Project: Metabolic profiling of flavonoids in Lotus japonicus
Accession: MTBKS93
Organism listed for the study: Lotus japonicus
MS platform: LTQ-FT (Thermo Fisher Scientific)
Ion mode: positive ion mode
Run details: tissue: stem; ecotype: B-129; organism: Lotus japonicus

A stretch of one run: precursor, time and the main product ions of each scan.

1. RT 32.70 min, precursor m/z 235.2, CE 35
85.9[100]
86.9[5]

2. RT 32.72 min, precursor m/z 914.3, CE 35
284.0[5]
287.0[81]
301.8[20]
302.0[13]
433.0[100]
481.8[23]
594.9[5]
739.1[8]
739.3[7]
749.0[5]
750.0[15]
751.1[14]
844.6[5]
894.9[5]
895.1[10]
896.2[5]
896.9[7]
897.1[7]

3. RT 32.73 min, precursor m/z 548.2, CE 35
300.9[5]
301.2[4]
354.5[7]
354.8[7]
461.0[4]
466.5[4]
492.9[5]
494.9[4]
502.8[18]
512.9[99]
513.8[4]
527.6[4]
528.8[8]
529.0[8]
529.3[7]
530.2[28]
530.7[100]
537.2[6]

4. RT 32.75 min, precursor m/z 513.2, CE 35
150.9[2]
165.0[3]
166.9[4]
169.0[8]
214.9[3]
232.9[3]
244.9[12]
250.9[4]
263.0[2]
319.1[3]
334.6[2]
337.1[100]
338.1[7]
421.0[5]
469.1[7]
482.1[63]
495.0[11]
496.1[5]

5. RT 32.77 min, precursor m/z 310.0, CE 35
174.9[5]
176.9[9]
201.9[12]
203.9[24]
208.1[5]
209.0[7]
210.1[5]
211.0[5]
244.0[30]
245.0[21]
246.0[77]
247.0[20]
266.9[6]
267.9[65]
268.9[9]
280.9[12]
281.9[100]
282.9[9]

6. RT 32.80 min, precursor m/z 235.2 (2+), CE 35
85.9[100]
86.9[4]

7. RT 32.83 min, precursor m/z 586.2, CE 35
190.9[95]
193.0[24]
209.0[50]
353.0[12]
357.1[17]
370.8[14]
371.0[16]
388.9[26]
392.1[9]
409.0[26]
410.0[7]
519.0[8]
549.5[7]
550.7[100]
555.0[8]
567.0[44]
568.0[20]
569.1[12]

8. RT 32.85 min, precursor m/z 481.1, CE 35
151.0[2]
301.0[3]
319.0[100]
330.9[2]
392.1[4]
407.5[3]
438.9[5]
439.8[34]
440.8[5]
444.8[3]
457.4[3]
463.1[71]
464.0[4]

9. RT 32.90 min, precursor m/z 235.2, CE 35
85.9[100]
86.9[5]

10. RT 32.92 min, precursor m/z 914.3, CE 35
287.0[90]
319.9[2]
432.9[100]
481.8[4]
482.1[3]
589.1[3]
594.8[5]
739.2[4]
749.9[5]
750.2[8]
750.9[4]
751.2[3]
873.3[2]
877.0[2]
894.2[3]

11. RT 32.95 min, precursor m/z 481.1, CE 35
150.9[3]
319.0[100]
385.0[2]
438.9[6]
439.9[36]
440.9[8]
444.9[3]
445.1[3]
457.5[3]
463.0[41]
464.0[2]

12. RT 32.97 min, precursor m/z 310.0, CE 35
174.9[8]
176.7[9]
176.9[9]
201.9[18]
203.9[26]
208.8[7]
209.1[12]
211.1[7]
244.0[40]
245.0[18]
245.9[75]
246.9[16]
266.9[9]
267.8[70]
268.8[9]
280.9[13]
281.9[100]
282.9[14]

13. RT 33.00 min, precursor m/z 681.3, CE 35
259.1[4]
301.1[14]
319.0[22]
337.0[24]
344.9[3]
378.9[2]
379.1[2]
518.0[6]
519.0[6]
519.3[4]
631.0[12]
645.0[58]
646.0[8]
649.1[3]
663.1[100]
664.2[14]

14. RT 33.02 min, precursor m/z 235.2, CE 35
85.9[100]
87.0[8]

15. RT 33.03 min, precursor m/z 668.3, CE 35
227.1[6]
424.8[8]
438.9[48]
439.1[47]
440.0[4]
456.8[100]
457.9[8]
474.7[60]
475.5[3]
475.9[3]
491.3[3]
492.3[3]
632.3[3]
632.9[3]
649.1[5]
650.1[4]
650.5[3]
650.8[3]

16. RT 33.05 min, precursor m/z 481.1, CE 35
150.9[4]
319.0[100]
319.9[2]
330.9[3]
331.1[3]
438.9[2]
439.9[10]
444.8[2]
445.0[2]
463.1[24]
464.0[4]

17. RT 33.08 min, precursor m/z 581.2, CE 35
303.0[11]
435.0[8]
436.1[2]
448.9[100]
449.9[14]

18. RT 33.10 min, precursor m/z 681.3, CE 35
255.1[2]
259.0[4]
301.1[15]
313.1[2]
319.0[26]
337.0[27]
338.0[2]
344.9[4]
500.0[2]
519.1[2]
630.7[12]
630.9[12]
645.1[61]
646.0[9]
646.2[9]
649.2[2]
663.1[100]
664.1[23]

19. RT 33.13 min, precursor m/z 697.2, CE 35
286.9[3]
303.0[100]
304.0[20]
345.0[3]
418.9[4]
433.0[8]
448.9[91]
449.9[19]
533.1[4]
534.9[2]
551.0[19]
551.9[5]
564.9[4]
649.5[2]
649.9[4]
650.9[3]
660.6[2]

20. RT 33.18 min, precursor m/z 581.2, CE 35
303.1[12]
304.1[2]
435.0[8]
448.9[100]
449.9[17]

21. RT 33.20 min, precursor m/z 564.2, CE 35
220.0[13]
237.8[3]
238.0[3]
400.0[100]
401.1[15]
533.0[3]

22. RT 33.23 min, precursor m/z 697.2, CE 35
303.0[100]
304.0[13]
345.0[3]
448.9[86]
449.9[15]
533.0[4]
550.9[15]
551.7[2]
552.0[3]

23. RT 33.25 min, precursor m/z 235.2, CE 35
86.0[100]
87.0[5]

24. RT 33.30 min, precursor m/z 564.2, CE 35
220.0[13]
237.8[3]
363.1[6]
364.0[14]
365.1[4]
366.0[3]
400.0[100]
401.0[21]
417.0[3]
475.0[2]
475.4[4]
475.8[5]
534.2[2]
545.9[4]
547.0[2]

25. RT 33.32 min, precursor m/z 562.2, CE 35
344.7[4]
344.9[4]
346.9[4]
363.0[100]
363.9[5]
364.9[21]
380.7[8]
401.1[11]
474.1[9]
474.4[10]
474.7[10]
475.3[7]
475.8[4]
511.7[3]
527.0[3]
543.0[7]
543.2[6]
544.1[5]

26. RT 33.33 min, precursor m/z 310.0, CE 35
174.9[7]
201.8[15]
203.9[22]
208.0[6]
208.9[10]
244.0[30]
244.9[24]
246.0[67]
247.0[19]
265.0[28]
265.9[7]
266.8[7]
267.8[58]
268.9[7]
281.0[14]
281.9[100]
282.8[12]
283.0[12]

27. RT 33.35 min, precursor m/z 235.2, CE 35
85.9[100]
87.0[6]

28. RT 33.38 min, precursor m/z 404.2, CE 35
230.8[4]
248.8[8]
332.9[3]
351.0[100]
351.8[5]
352.0[6]
368.0[2]
368.4[6]
368.8[8]
386.1[6]
386.5[9]

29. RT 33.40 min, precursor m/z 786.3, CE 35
311.1[18]
323.1[19]
377.1[6]
401.1[10]
441.2[5]
459.0[8]
499.1[9]
523.0[24]
541.0[24]
559.0[76]
560.0[7]
588.9[100]
589.5[5]
589.9[13]
750.8[6]
751.0[8]
767.1[5]
768.0[5]

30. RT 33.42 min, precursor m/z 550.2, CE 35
301.0[38]
302.0[6]
322.0[15]
505.0[3]
531.0[6]
532.0[100]
532.9[10]

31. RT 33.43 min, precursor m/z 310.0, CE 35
176.9[9]
201.8[15]
203.8[29]
209.1[8]
243.9[35]
244.9[25]
245.9[71]
246.9[23]
265.0[73]
266.7[8]
266.9[9]
267.9[72]
268.9[11]
269.9[7]
279.0[7]
280.9[16]
281.9[100]
283.0[16]

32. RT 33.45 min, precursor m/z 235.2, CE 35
85.9[100]
86.9[6]

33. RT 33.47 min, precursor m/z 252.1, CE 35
87.9[5]
115.9[7]
133.9[100]
134.9[4]
206.0[2]
234.0[80]
235.0[12]

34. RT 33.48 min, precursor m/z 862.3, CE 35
249.1[100]
250.0[10]
251.0[9]
266.9[24]
430.0[9]
496.9[21]
528.8[12]
529.0[9]
611.0[15]
684.0[9]
841.4[8]
842.0[14]
842.3[14]
842.7[21]
843.2[14]
843.5[16]
843.7[23]
844.1[11]

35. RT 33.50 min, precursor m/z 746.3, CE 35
219.0[100]
236.5[9]
236.8[18]
548.9[8]
562.0[12]
570.2[7]
570.9[7]
571.1[8]
609.2[7]
610.1[6]
701.0[7]
710.7[11]
713.2[9]
727.1[36]
727.7[11]
728.1[20]
728.7[16]
729.2[11]

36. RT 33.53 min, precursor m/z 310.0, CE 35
174.9[6]
176.8[7]
201.9[14]
202.9[5]
203.9[26]
208.9[9]
244.0[30]
245.0[21]
246.0[63]
247.0[17]
265.0[35]
266.0[6]
266.9[12]
267.9[59]
268.9[8]
281.0[13]
281.9[100]
283.0[12]

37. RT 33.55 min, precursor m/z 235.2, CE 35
86.0[100]
86.9[5]

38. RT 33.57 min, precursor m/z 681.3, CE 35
259.1[9]
301.1[38]
313.0[7]
319.1[60]
320.1[8]
337.0[51]
338.1[7]
344.8[6]
429.0[6]
500.0[7]
550.9[6]
631.0[26]
645.0[100]
646.0[21]
649.1[10]
662.0[13]
663.0[73]
664.0[22]

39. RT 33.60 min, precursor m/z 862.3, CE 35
249.1[100]
250.1[19]
266.5[21]
266.8[32]
497.1[34]
650.3[11]
673.0[20]
780.2[13]
841.3[13]
841.6[14]
842.4[36]
842.7[20]
842.9[21]
843.2[32]
843.7[19]
844.1[14]
844.9[25]
845.2[12]

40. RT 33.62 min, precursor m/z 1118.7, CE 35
609.5[30]
615.2[34]
794.2[41]
795.0[43]
810.4[47]
811.5[44]
842.2[41]
850.1[39]
931.6[37]
934.7[30]
955.2[80]
957.2[38]
958.0[30]
1012.0[41]
1081.0[34]
1099.0[35]
1101.2[61]
1101.5[100]

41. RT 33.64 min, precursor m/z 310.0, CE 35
176.9[10]
201.9[13]
203.8[20]
208.1[6]
209.0[10]
211.0[9]
244.0[34]
244.9[20]
245.9[79]
246.9[22]
265.1[22]
266.9[11]
267.8[66]
268.7[7]
280.9[10]
281.9[100]
282.7[11]
283.0[14]

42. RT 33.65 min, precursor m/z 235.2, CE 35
85.9[100]
86.9[5]

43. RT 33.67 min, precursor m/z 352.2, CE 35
104.9[12]
153.0[22]
177.0[21]
188.9[12]
195.1[100]
196.0[6]
230.9[14]
248.0[7]
248.9[75]
249.9[6]
254.9[6]
281.0[31]
282.0[6]
298.9[61]
299.9[8]
300.1[9]
311.1[6]
316.8[30]

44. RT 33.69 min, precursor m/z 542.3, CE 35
295.1[11]
327.1[64]
344.8[100]
362.0[9]
362.7[91]
491.2[44]
491.9[15]
497.8[11]
509.2[12]
509.6[28]
509.9[26]
510.3[16]
523.1[17]
524.0[12]
524.7[8]
525.1[15]
525.5[24]
526.0[18]

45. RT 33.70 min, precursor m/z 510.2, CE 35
160.9[5]
176.8[7]
177.0[8]
179.0[4]
181.0[8]
193.0[20]
209.0[100]
209.9[7]
247.0[5]
282.0[6]
299.9[13]
339.1[4]
353.1[5]
357.0[57]
358.1[6]
371.0[27]
389.0[37]
390.1[6]

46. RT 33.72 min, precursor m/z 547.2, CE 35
383.1[9]
383.9[20]
384.1[22]
385.0[70]
386.0[10]
401.2[100]
443.0[7]
445.7[7]
457.2[7]
503.0[27]
504.1[10]
527.8[8]
528.2[12]
529.0[13]
529.8[7]
530.1[7]
532.1[7]
536.2[7]

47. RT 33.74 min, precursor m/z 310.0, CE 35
176.9[11]
201.9[12]
203.9[26]
207.9[8]
208.1[6]
209.0[9]
211.0[6]
244.0[33]
245.0[21]
245.9[67]
246.9[17]
265.0[17]
266.9[8]
267.8[64]
268.9[7]
280.9[17]
281.9[100]
282.9[10]

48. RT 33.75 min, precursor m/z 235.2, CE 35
86.0[100]
86.9[7]

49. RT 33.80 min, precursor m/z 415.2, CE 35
226.9[5]
240.0[3]
243.0[14]
244.0[3]
287.0[100]
288.0[6]
288.2[4]
288.9[4]
329.1[5]
342.1[3]
344.9[2]
346.0[4]
371.1[95]
372.1[14]
372.3[12]
396.1[4]
397.1[3]
406.9[6]

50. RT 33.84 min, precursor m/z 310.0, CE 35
174.9[6]
176.9[10]
201.9[16]
203.9[20]
208.0[6]
209.0[10]
210.0[5]
244.0[32]
245.0[21]
246.0[71]
246.9[17]
266.9[8]
267.9[70]
268.9[6]
280.9[11]
281.9[100]
282.8[10]
283.0[10]

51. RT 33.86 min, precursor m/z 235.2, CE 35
85.9[100]
86.9[8]

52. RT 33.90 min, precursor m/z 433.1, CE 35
286.9[100]
287.9[13]

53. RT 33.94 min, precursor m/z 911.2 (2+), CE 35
287.0[87]
288.0[12]
432.9[56]
433.8[11]
434.1[10]
540.8[5]
594.8[23]
595.8[7]
613.9[24]
614.5[11]
1064.4[7]
1065.0[100]
1066.0[44]
1067.0[23]
1226.9[77]
1227.8[45]
1228.8[18]
1229.6[4]

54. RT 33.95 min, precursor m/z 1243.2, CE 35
503.0[4]
646.9[5]
647.2[5]
649.0[13]
772.9[16]
773.9[6]
810.9[5]
916.9[6]
917.8[5]
918.9[100]
919.8[36]
1078.7[7]
1078.9[6]
1079.7[6]
1080.0[6]
1080.8[65]
1081.6[24]
1081.9[22]

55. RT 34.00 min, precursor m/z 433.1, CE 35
287.0[100]
288.0[14]

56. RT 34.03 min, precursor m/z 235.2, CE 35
86.0[100]
87.0[6]

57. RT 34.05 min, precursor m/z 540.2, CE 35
193.0[8]
209.0[80]
209.9[5]
312.0[5]
330.0[12]
347.1[5]
369.0[6]
383.1[20]
387.1[92]
388.0[14]
401.0[14]
419.0[100]
420.0[10]
467.9[17]
491.2[7]
509.5[5]
509.8[10]
525.3[8]

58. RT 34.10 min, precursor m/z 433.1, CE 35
287.0[100]
288.0[14]

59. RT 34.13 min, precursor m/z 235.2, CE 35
85.9[100]
87.0[6]

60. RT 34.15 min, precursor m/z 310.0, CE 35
176.9[8]
201.9[13]
204.0[20]
208.0[7]
209.0[9]
211.0[5]
243.9[27]
244.9[20]
246.0[56]
247.0[13]
265.0[24]
265.9[6]
266.9[9]
267.8[55]
268.7[5]
280.9[10]
281.9[100]
282.9[14]
